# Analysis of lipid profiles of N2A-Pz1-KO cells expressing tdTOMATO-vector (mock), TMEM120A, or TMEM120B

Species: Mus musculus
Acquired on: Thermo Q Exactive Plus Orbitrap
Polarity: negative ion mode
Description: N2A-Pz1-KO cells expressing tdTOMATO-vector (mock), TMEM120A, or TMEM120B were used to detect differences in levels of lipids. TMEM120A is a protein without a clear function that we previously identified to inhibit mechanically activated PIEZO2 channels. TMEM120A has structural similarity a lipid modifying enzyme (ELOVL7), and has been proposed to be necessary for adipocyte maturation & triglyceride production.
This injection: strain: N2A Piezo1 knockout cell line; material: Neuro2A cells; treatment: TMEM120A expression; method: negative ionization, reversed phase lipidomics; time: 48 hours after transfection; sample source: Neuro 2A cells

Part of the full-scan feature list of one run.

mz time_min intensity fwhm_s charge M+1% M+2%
826.372 9.68 9.4e4 9 1 62 -
362.263 9.69 9.7e4 12 - - -
387.290 9.69 6.6e4 11 - - -
583.336 9.70 1.7e5 14 - - -
367.162 9.70 7.6e4 10 - - -
798.451 9.70 5.5e4 13 - - -
743.399 9.70 2.4e5 8 - - -
1105.648 9.70 6.0e4 14 - - -
1081.649 9.71 2.0e5 9 - - -
325.274 9.71 4.9e4 5 - - -
709.430 9.72 7.3e4 13 - - -
343.249 9.72 5.0e4 16 - - -
537.319 9.73 3.2e5 11 1 28 -
1006.688 9.73 1.3e5 7 1 48 -
1005.597 9.73 1.2e5 6 - - -
266.151 9.73 1.1e5 3 - - -
449.311 9.73 5.2e4 6 - - -
1082.652 9.74 1.2e5 12 - - -
566.307 9.74 1.1e5 6 - - -
756.469 9.74 6.0e4 9 - - -
539.354 9.74 6.0e4 11 - - -
210.986 9.74 5.4e4 7 - - -
981.599 9.75 3.8e5 7 1 53 -
484.331 9.75 9.9e4 6 - - -
519.270 9.75 9.4e4 17 - - -
1003.580 9.75 8.9e4 11 1 67 -
1163.649 9.75 7.2e4 12 1 69 -
477.966 9.75 6.3e4 11 - - -
226.058 9.76 2.3e5 35 - - -
643.303 9.76 1.5e5 16 - - -
478.626 9.76 1.4e5 12 1 28 -
203.946 9.76 7.2e4 3 - - -
587.347 9.76 6.8e4 4 - - -
293.179 9.76 5.6e4 28 - - -
1006.601 9.76 5.5e4 7 - - -
508.304 9.76 5.4e4 10 - - -
311.259 9.76 5.3e4 18 - - -
273.976 9.76 5.1e4 24 - - -
563.271 9.77 1.4e5 13 1 43 -
522.300 9.77 1.3e5 10 - - -
916.570 9.77 1.2e5 6 1 55 -
521.304 9.77 9.6e4 3 - - -
576.271 9.77 8.6e4 12 - - -
1062.585 9.77 7.0e4 6 - - -
1049.659 9.77 5.7e4 7 1 76 -
205.087 9.77 5.6e4 8 - - -
565.311 9.77 5.2e4 9 - - -
218.033 9.77 4.7e4 19 - - -
227.129 9.77 3.5e5 9 - - -
211.097 9.77 9.0e4 19 - - -
435.275 9.77 7.2e4 12 - - -
491.869 9.77 4.8e4 12 - - -
979.580 9.78 3.2e5 10 1 61 -
586.343 9.78 2.3e5 10 - - -
578.219 9.78 2.2e5 9 1 27 -
538.351 9.78 1.9e5 9 - - -
618.289 9.78 1.2e5 9 1 46 -
631.380 9.78 1.1e5 11 - - -
541.289 9.78 9.3e4 7 - - -
477.957 9.78 8.7e4 11 - - -
451.282 9.78 8.3e4 7 - - -
292.025 9.80 5.4e4 17 - - -
433.242 9.81 1.4e5 10 - - -
1041.652 9.81 1.0e5 9 1 63 -
228.132 9.81 6.3e4 3 - - -
1061.716 9.82 1.7e5 6 1 60 26
1061.581 9.82 1.1e5 8 - - -
527.354 9.82 6.3e4 10 - - -
228.057 9.82 5.6e4 29 - - -
1123.655 9.82 5.5e4 9 1 57 -
466.319 9.83 9.6e4 4 1 44 -
467.333 9.83 4.7e4 8 - - -
630.377 9.83 3.1e5 10 - - -
960.654 9.83 2.5e5 10 1 41 -
647.557 9.83 1.6e5 12 1 46 -
432.246 9.83 6.8e4 21 - - -
510.320 9.84 3.1e5 11 1 25 -
651.351 9.84 1.1e5 7 - - -
983.650 9.84 7.7e4 7 1 53 -
516.322 9.84 7.7e4 11 - - -
1021.723 9.84 7.7e4 4 - - -
543.340 9.84 6.8e4 8 - - -
526.351 9.85 2.4e5 10 - - -
279.196 9.85 8.1e4 10 - - -
261.024 9.85 6.2e4 45 - - -
467.277 9.85 4.9e4 4 - - -
636.282 9.85 4.8e4 11 - - -
536.252 9.86 8.4e4 18 - - -
482.254 9.86 4.8e4 25 - - -
227.202 9.87 3.7e5 10 - - -
466.330 9.87 1.4e5 11 - - -
466.320 9.87 9.8e4 7 - - -
271.228 9.88 4.0e5 11 1 21 -
704.374 9.88 1.4e5 15 - - -
724.304 9.88 1.3e5 19 - - -
622.312 9.88 8.0e4 16 - - -
1033.686 9.88 7.7e4 6 - - -
713.445 9.88 5.9e4 8 - - -
576.330 9.89 1.2e5 11 1 39 -
382.296 9.89 8.0e4 6 - - -
486.380 9.89 5.5e4 11 - - -
226.189 9.89 9.9e4 16 - - -
777.421 9.89 9.5e4 12 1 58 -
239.060 9.89 7.8e4 9 - - -
470.255 9.89 5.2e4 16 - - -
421.317 9.90 1.9e5 9 1 21 -
752.474 9.90 7.6e4 8 1 43 -
602.382 9.90 7.2e4 11 - - -
983.614 9.90 5.8e4 7 - - -
217.035 9.91 3.5e5 11 - - -
1007.613 9.91 9.8e4 5 1 50 24
543.375 9.91 8.1e4 13 - - -
725.307 9.91 5.8e4 12 - - -
227.054 9.92 4.0e5 38 - - -
437.286 9.92 1.5e5 9 - - -
712.441 9.92 1.3e5 11 - - -
232.049 9.92 6.7e4 20 - - -
1009.665 9.92 5.9e4 5 1 59 -
610.313 9.93 2.4e5 12 - - -
233.045 9.93 8.5e4 24 - - -
273.186 9.93 5.5e4 6 - - -
806.308 9.93 5.4e4 15 - - -
310.247 9.94 7.1e4 18 - - -
331.210 9.94 6.2e4 13 - - -
692.317 9.94 5.9e4 13 - - -
463.283 9.95 4.0e5 17 1 29 -
388.278 9.96 1.0e5 16 - - -
432.369 9.96 6.2e4 11 - - -
786.378 9.96 5.6e4 12 - - -
512.335 9.96 3.2e5 10 1 24 -
917.602 9.96 5.0e4 6 1 61 -
520.302 9.97 2.0e5 12 - - -
696.409 9.97 1.3e5 14 1 41 -
466.294 9.98 1.3e5 13 - - -
233.045 9.98 4.7e4 18 - - -
985.666 9.99 5.8e4 11 - - -
212.137 10.00 1.1e5 10 - - -
611.316 10.00 8.8e4 10 - - -
516.309 10.01 2.6e5 12 - - -
228.205 10.02 1.0e5 17 - - -
602.305 10.02 7.0e4 10 - - -
648.385 10.02 2.7e5 14 - - -
688.382 10.02 6.9e4 13 - - -
517.312 10.03 8.4e4 11 1 23 -
492.345 10.04 4.8e4 12 - - -
349.242 10.05 1.2e5 12 - - -
730.389 10.05 9.4e4 13 - - -
552.366 10.05 8.6e4 13 1 34 -
594.377 10.06 4.0e5 12 1 31 7
649.389 10.08 1.1e5 12 - - -
449.312 10.08 5.3e4 11 - - -
309.243 10.09 3.0e5 19 - - -
462.299 10.10 1.2e5 9 - - -
771.432 10.12 1.5e5 10 1 35 -
750.321 10.12 8.7e4 11 - - -
650.404 10.12 4.7e4 8 - - -
375.275 10.13 8.9e4 11 - - -
546.317 10.15 6.9e4 10 - - -
538.351 10.15 5.4e4 12 - - -
497.325 10.15 5.8e4 13 - - -
507.318 10.15 5.7e4 11 - - -
825.479 10.15 5.6e4 14 - - -
403.306 10.16 1.9e5 12 - - -
668.315 10.16 1.6e5 11 1 31 -
505.293 10.16 5.7e4 8 - - -
698.287 10.17 3.1e5 11 - - -
358.296 10.17 2.2e5 11 1 20 -
439.283 10.17 9.9e4 15 - - -
671.267 10.18 1.4e5 9 1 36 39
594.341 10.18 6.7e4 11 1 44 -
795.276 10.18 5.2e4 11 - - -
341.269 10.19 1.0e5 11 1 23 -
757.330 10.19 6.9e4 11 1 58 -
461.291 10.20 2.1e5 11 1 16 -
681.297 10.20 5.7e4 12 - - -
300.205 10.21 1.1e5 11 - - -
738.456 10.21 1.1e5 8 1 37 -
449.042 10.21 5.9e4 13 - - -
455.013 10.21 5.0e4 28 - - -
381.205 10.21 4.7e4 14 - - -
627.351 10.21 9.4e4 10 1 34 -
799.463 10.22 8.9e4 9 - - -
414.294 10.22 8.0e4 13 - - -
215.129 10.22 6.9e4 10 - - -
303.235 10.23 7.5e4 10 - - -
485.396 10.23 5.8e4 9 - - -
699.291 10.24 1.0e5 11 - - -
447.333 10.24 7.7e4 19 1 31 -
413.291 10.25 3.0e5 12 - - -
323.220 10.25 8.2e4 11 - - -
252.205 10.26 1.2e5 13 - - -
553.333 10.26 5.3e4 10 - - -
265.048 10.26 5.2e4 17 - - -
405.226 10.26 4.8e4 11 - - -
346.245 10.27 8.2e4 9 - - -
347.242 10.28 1.7e5 10 1 26 -
829.392 10.28 6.7e4 10 - - -
1027.676 10.28 6.1e4 6 1 56 -
552.330 10.28 1.9e5 11 - - -
554.383 10.28 1.6e5 10 - - -
558.333 10.28 1.3e5 9 - - -
345.226 10.28 1.3e5 11 - - -
389.270 10.28 1.3e5 24 - - -
344.229 10.28 7.4e4 9 - - -
381.337 10.28 7.2e4 13 - - -
554.325 10.29 3.5e5 15 1 34 -
568.362 10.29 3.2e5 11 1 29 9
433.317 10.29 6.9e4 11 - - -
276.205 10.29 6.5e4 13 - - -
461.312 10.29 5.3e4 13 - - -
746.384 10.30 3.6e5 11 1 34 -
1105.745 10.30 1.5e5 8 1 61 31
644.393 10.30 1.2e5 10 - - -
910.393 10.30 6.7e4 9 - - -
732.369 10.30 5.5e4 8 1 40 -
828.388 10.31 1.5e5 11 - - -
365.270 10.31 1.3e5 11 1 34 -
585.352 10.31 9.9e4 10 1 28 -
640.336 10.31 6.3e4 8 - - -
653.366 10.31 6.2e4 12 1 44 -
438.294 10.32 1.5e5 10 - - -
724.441 10.32 1.4e5 13 1 42 -
508.340 10.32 1.3e5 11 1 30 -
650.365 10.32 8.3e4 11 - - -
726.397 10.32 6.4e4 10 1 40 -
632.393 10.33 9.7e4 11 - - -
508.329 10.33 7.0e4 3 - - -
817.452 10.33 6.2e4 10 1 44 -
275.201 10.34 3.0e5 14 - - -
206.007 10.34 9.5e4 50 - - -
391.251 10.34 5.8e4 11 - - -
489.343 10.34 2.3e5 15 1 35 7
219.030 10.34 1.4e5 71 - - -
435.258 10.34 9.8e4 24 1 23 -
495.309 10.34 5.3e4 18 - - -
564.344 10.36 9.1e4 10 - - -
578.346 10.39 1.7e5 12 - - -
305.048 10.39 1.1e5 63 - - -
285.243 10.39 5.3e4 13 - - -
233.045 10.39 4.9e4 3 - - -
1003.676 10.40 1.2e5 6 1 54 -
726.320 10.40 7.2e4 10 - - -
452.314 10.41 6.7e4 13 - - -
604.361 10.42 6.6e4 10 1 46 -
299.259 10.43 1.1e5 12 - - -
740.472 10.43 1.1e5 13 1 45 -
233.045 10.43 5.4e4 7 - - -
690.397 10.44 3.4e5 12 - - -
384.312 10.44 1.2e5 12 1 25 -
645.319 10.44 5.6e4 11 - - -
1131.760 10.44 5.0e4 7 1 52 -
220.027 10.45 2.4e5 50 - - -
612.328 10.45 1.1e5 8 1 28 -
518.325 10.45 9.4e4 16 1 30 -
342.247 10.45 6.4e4 11 - - -
579.350 10.45 5.2e4 13 - - -
332.230 10.46 3.3e5 10 - - -
433.332 10.46 1.3e5 11 - - -
1029.691 10.46 7.2e4 10 - - -
692.452 10.46 6.8e4 12 - - -
836.494 10.46 6.2e4 9 - - -
371.220 10.46 5.1e4 10 - - -
534.356 10.46 4.7e4 16 - - -
644.315 10.47 1.8e5 11 - - -
691.401 10.47 1.4e5 10 - - -
473.211 10.47 1.1e5 11 - - -
288.223 10.47 1.1e5 11 1 22 69
441.280 10.47 6.1e4 9 - - -
750.568 10.47 5.8e4 4 - - -
555.214 10.47 5.4e4 10 - - -
466.302 10.47 1.5e5 13 1 29 -
463.306 10.47 1.5e5 13 - - -
772.402 10.47 1.2e5 13 1 46 -
312.179 10.47 5.7e4 8 - - -
525.343 10.47 4.8e4 9 - - -
464.331 10.48 2.7e5 12 1 17 -
391.208 10.48 2.3e5 10 1 20 -
323.189 10.48 1.6e5 10 1 29 -
234.026 10.48 1.4e5 65 - - -
210.987 10.48 5.0e4 57 - - -
439.283 10.49 1.5e5 11 1 26 -
287.223 10.49 1.0e5 11 1 17 -
307.041 10.49 7.8e4 56 - - -
264.034 10.49 7.0e4 52 - - -
403.306 10.51 2.1e5 12 1 27 -
229.208 10.52 2.4e5 11 - - -
523.385 10.52 1.9e5 10 1 29 -
313.238 10.52 1.7e5 12 - - -
441.223 10.52 1.2e5 11 - - -
618.377 10.52 7.0e4 9 - - -
1030.695 10.53 5.5e4 12 - - -
408.245 10.53 5.1e4 11 - - -
296.008 10.54 5.6e4 39 - - -
846.270 10.54 5.1e4 5 - - -
382.245 10.55 2.6e5 12 1 23 44
406.245 10.55 1.3e5 12 - - -
365.246 10.55 1.3e5 10 1 36 38
298.247 10.55 7.3e4 12 - - -
1055.706 10.55 6.2e4 6 - - -
652.419 10.55 6.2e4 11 - - -
443.280 10.55 6.0e4 9 - - -
434.261 10.55 5.3e4 10 - - -
429.303 10.55 4.7e4 14 - - -
338.238 10.56 5.4e4 10 - - -
493.353 10.56 5.2e4 9 - - -
323.259 10.56 4.8e4 12 - - -
339.235 10.57 1.8e5 11 - - -
265.030 10.57 5.5e4 57 - - -
361.257 10.57 5.4e4 11 - - -
217.003 10.58 2.5e5 10 - - -
465.298 10.58 1.0e5 15 - - -
766.490 10.58 5.7e4 14 - - -
233.045 10.58 4.8e4 2 - - -
780.505 10.59 3.1e5 12 1 50 13
407.242 10.59 2.7e5 10 - - -
383.220 10.59 1.3e5 13 - - -
670.331 10.60 2.6e5 15 1 35 -
373.205 10.60 1.2e5 12 - - -
373.307 10.60 7.6e4 13 - - -
523.226 10.60 6.2e4 12 - - -
752.337 10.62 1.2e5 11 - - -
564.284 10.62 6.3e4 9 - - -
265.217 10.63 1.5e5 11 - - -
312.208 10.63 6.3e4 4 - - -
1013.661 10.64 5.4e4 12 - - -
509.333 10.65 6.7e4 15 - - -
591.302 10.65 5.1e4 14 - - -
556.341 10.66 2.3e5 13 1 29 -
899.508 10.66 5.8e4 17 - - -
312.208 10.67 7.0e4 7 - - -
834.339 10.67 6.0e4 6 - - -
650.343 10.68 4.9e4 13 - - -
311.205 10.71 3.3e5 11 - - -
489.343 10.71 2.4e5 12 1 30 -
306.045 10.71 1.4e5 61 - - -
492.317 10.72 5.3e4 9 - - -
221.023 10.72 1.9e5 43 - - -
635.412 10.72 7.4e4 13 - - -
321.204 10.72 6.4e4 12 - - -
544.353 10.72 6.3e4 8 - - -
1015.713 10.72 6.1e4 6 1 78 -
814.409 10.72 5.2e4 13 - - -
261.042 10.73 3.5e5 68 - - -
554.383 10.73 1.2e5 10 - - -
596.393 10.73 1.1e5 10 1 40 -
491.314 10.73 7.9e4 11 - - -
762.604 10.73 7.4e4 10 - - -
217.035 10.74 4.1e5 13 - - -
494.350 10.74 5.5e4 10 - - -
844.608 10.74 5.0e4 9 - - -
439.306 10.75 3.2e5 19 - - -
624.388 10.75 1.2e5 9 - - -
732.405 10.75 1.2e5 14 1 40 -
255.221 10.75 1.1e5 12 - - -
233.082 10.75 7.3e4 50 - - -
252.001 10.75 6.7e4 27 - - -
724.439 10.75 5.5e4 10 1 46 -
449.249 10.75 4.8e4 16 - - -
634.409 10.76 1.9e5 11 - - -
350.208 10.76 9.2e4 7 - - -
393.212 10.76 8.8e4 11 - - -
401.290 10.76 7.2e4 9 - - -
311.175 10.76 6.4e4 13 - - -
368.249 10.76 5.1e4 9 - - -
471.234 10.76 4.8e4 12 - - -
391.262 10.77 1.6e5 10 1 25 30
338.195 10.77 1.2e5 13 - - -
253.344 10.77 7.2e4 15 - - -
429.338 10.77 5.1e4 9 - - -
663.232 10.77 4.8e4 13 - - -
440.310 10.78 9.7e4 20 - - -
367.249 10.78 7.9e4 9 - - -
678.436 10.78 7.5e4 14 1 51 -
752.474 10.78 6.9e4 9 - - -
479.239 10.78 5.2e4 12 - - -
217.003 10.79 2.7e5 5 - - -
314.238 10.79 2.3e5 13 1 15 63
507.441 10.79 1.3e5 8 - - -
363.221 10.79 7.1e4 12 - - -
433.332 10.79 6.6e4 9 - - -
369.245 10.79 1.8e5 11 - - -
423.354 10.79 1.3e5 10 - - -
494.361 10.79 5.4e4 12 - - -
337.275 10.79 5.3e4 16 - - -
477.322 10.79 4.8e4 13 - - -
389.231 10.80 1.7e5 11 1 22 -
643.552 10.80 1.2e5 6 1 40 -
412.256 10.80 6.2e4 12 - - -
546.317 10.80 4.9e4 9 - - -
349.205 10.81 4.0e5 13 - - -
499.226 10.81 2.1e5 15 1 26 -
413.252 10.81 1.4e5 8 1 25 -
357.249 10.81 1.2e5 13 - - -
609.510 10.81 9.4e4 9 1 52 -
511.364 10.81 7.5e4 7 - - -
467.300 10.81 7.2e4 8 - - -
309.234 10.81 6.3e4 10 - - -
611.427 10.81 5.7e4 8 - - -
508.445 10.81 5.7e4 9 - - -
768.505 10.81 4.9e4 18 - - -
